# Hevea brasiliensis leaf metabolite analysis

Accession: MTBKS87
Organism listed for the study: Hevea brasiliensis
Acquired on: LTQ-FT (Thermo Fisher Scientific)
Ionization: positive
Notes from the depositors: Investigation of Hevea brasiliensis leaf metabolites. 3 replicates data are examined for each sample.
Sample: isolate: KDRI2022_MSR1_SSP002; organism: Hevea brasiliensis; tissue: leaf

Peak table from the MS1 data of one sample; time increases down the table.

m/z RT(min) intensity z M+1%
787.279 28.44 1.9e4 - -
782.324 28.44 1.5e4 1 38
369.152 28.44 8.3e3 - -
364.197 28.44 7.7e3 - -
610.275 28.46 1.8e4 - -
271.189 28.46 1.6e4 - -
425.178 28.46 1.1e4 - -
423.126 28.46 6.6e3 - -
631.263 28.46 5.6e3 - -
236.185 28.49 1.1e4 - -
501.229 28.51 1.2e4 - -
788.282 28.51 7.2e3 - -
586.260 28.53 1.4e4 - -
422.238 28.53 9.6e3 - -
448.217 28.53 8.1e3 - -
311.001 28.53 7.5e3 - -
295.606 28.56 7.2e3 - -
592.220 28.56 5.8e3 - -
496.276 28.58 2.8e4 1 25
295.603 28.58 2.6e4 - -
501.231 28.58 2.3e4 1 37
324.602 28.58 2.3e4 2 32
453.173 28.58 1.9e4 - -
659.193 28.58 1.8e4 - -
311.995 28.58 1.5e4 - -
588.197 28.58 1.4e4 - -
295.596 28.58 1.4e4 - -
587.244 28.58 1.2e4 - -
1177.497 28.58 1.2e4 1 68
719.253 28.58 9.5e3 - -
293.125 28.58 7.9e3 - -
293.627 28.58 7.1e3 - -
266.233 28.58 7.0e3 - -
844.458 28.58 6.0e3 - -
822.410 28.58 6.0e3 - -
427.194 28.62 2.9e4 1 18
448.218 28.62 2.2e4 1 18
271.188 28.62 2.1e4 1 14
405.212 28.62 1.5e4 - -
304.641 28.62 1.4e4 2 53
493.226 28.62 1.4e4 - -
1123.596 28.62 1.3e4 - -
249.206 28.62 8.4e3 - -
427.182 28.62 6.8e3 - -
427.189 28.62 6.1e3 - -
552.208 28.62 5.4e3 - -
379.039 28.64 2.7e4 - -
307.998 28.64 1.6e4 - -
309.991 28.64 1.0e4 - -
304.634 28.64 9.6e3 - -
309.995 28.64 8.5e3 - -
405.208 28.64 7.7e3 - -
470.357 28.64 7.6e3 - -
405.459 28.64 6.3e3 - -
208.039 28.64 5.6e3 - -
311.995 28.67 1.5e4 - -
419.169 28.71 1.1e4 1 35
310.608 28.71 5.6e3 - -
540.190 28.74 2.1e4 1 27
540.613 28.74 1.3e4 - -
381.036 28.74 9.1e3 - -
472.275 28.74 7.7e3 - -
581.223 28.74 7.6e3 - -
689.242 28.74 7.5e3 - -
455.249 28.76 8.6e3 - -
683.186 28.76 7.3e3 - -
382.029 28.76 5.8e3 - -
477.231 28.81 1.5e4 - -
817.291 28.81 9.1e3 1 39
812.335 28.81 6.6e3 - -
593.220 28.81 6.4e3 - -
539.189 28.84 1.1e4 - -
553.930 28.84 6.7e3 - -
309.004 28.84 5.4e3 - -
405.458 28.86 5.5e3 - -
1124.649 28.88 8.3e3 - -
361.088 28.91 5.8e3 - -
812.422 28.91 5.5e3 - -
419.170 28.93 2.0e4 - -
621.190 28.93 1.5e4 - -
350.217 28.93 9.7e3 - -
616.235 28.93 9.4e3 1 37
616.251 28.93 8.9e3 - -
355.173 28.95 2.4e4 - -
621.206 28.95 1.7e4 1 38
339.607 28.95 8.4e3 - -
339.108 28.95 7.5e3 - -
405.196 28.95 6.7e3 - -
309.004 28.95 5.6e3 - -
379.039 28.98 2.4e4 - -
361.090 28.98 9.2e3 - -
491.336 28.98 9.2e3 - -
236.184 29.00 1.6e4 - -
477.173 29.00 9.1e3 - -
470.357 29.00 8.2e3 - -
405.458 29.00 6.1e3 - -
389.142 29.02 7.5e3 - -
379.039 29.05 2.3e4 - -
510.179 29.05 9.1e3 - -
696.250 29.05 8.4e3 - -
